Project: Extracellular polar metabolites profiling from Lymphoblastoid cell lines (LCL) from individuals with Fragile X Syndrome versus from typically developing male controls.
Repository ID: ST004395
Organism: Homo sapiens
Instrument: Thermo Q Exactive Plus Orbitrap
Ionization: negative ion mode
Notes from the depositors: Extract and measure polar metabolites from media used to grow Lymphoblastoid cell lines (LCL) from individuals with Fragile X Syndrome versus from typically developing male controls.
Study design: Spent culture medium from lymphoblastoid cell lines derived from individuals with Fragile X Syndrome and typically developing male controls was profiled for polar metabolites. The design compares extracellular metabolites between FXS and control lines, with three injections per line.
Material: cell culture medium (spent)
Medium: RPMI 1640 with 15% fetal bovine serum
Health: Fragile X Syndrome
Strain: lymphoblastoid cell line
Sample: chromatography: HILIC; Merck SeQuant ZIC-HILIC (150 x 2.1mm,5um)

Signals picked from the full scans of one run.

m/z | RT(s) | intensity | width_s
141.020 | 55 | 4.4e4 | 9
107.037 | 56 | 1.4e5 | 4
71.012 | 58 | 5.4e4 | 18
117.020 | 59 | 2.3e5 | 6
136.998 | 59 | 1.0e5 | 7
220.083 | 59 | 7.1e4 | 3
217.084 | 59 | 6.3e4 | 25
174.030 | 59 | 5.5e4 | 23
216.052 | 59 | 5.5e4 | 15
130.991 | 59 | 5.1e4 | 12
258.100 | 59 | 5.0e4 | 12
110.071 | 59 | 5.0e4 | 9
163.069 | 59 | 4.9e4 | 10
163.050 | 59 | 4.5e4 | 12
76.987 | 61 | 6.4e4 | 25
168.040 | 61 | 5.6e4 | 26
139.061 | 61 | 5.5e4 | 16
156.894 | 61 | 4.2e4 | 7
127.014 | 61 | 4.1e4 | 9
126.055 | 61 | 4.1e4 | 7
137.054 | 65 | 5.4e4 | 19
123.044 | 65 | 5.0e4 | 9
124.058 | 67 | 8.0e4 | 10
192.077 | 67 | 7.3e4 | 36
155.082 | 67 | 6.6e4 | 26
162.892 | 67 | 6.0e4 | 26
192.088 | 67 | 5.8e4 | 9
174.086 | 67 | 5.6e4 | 10
120.032 | 67 | 5.6e4 | 23
285.110 | 67 | 5.2e4 | 4
228.100 | 67 | 5.2e4 | 4
173.065 | 67 | 5.1e4 | 15
308.127 | 67 | 4.7e4 | 4
103.998 | 67 | 4.7e4 | 16
201.041 | 67 | 4.7e4 | 9
217.084 | 67 | 4.1e4 | 9
271.131 | 67 | 4.1e4 | 4
143.915 | 68 | 4.2e4 | 42
106.036 | 71 | 7.4e4 | 10
176.093 | 71 | 6.1e4 | 16
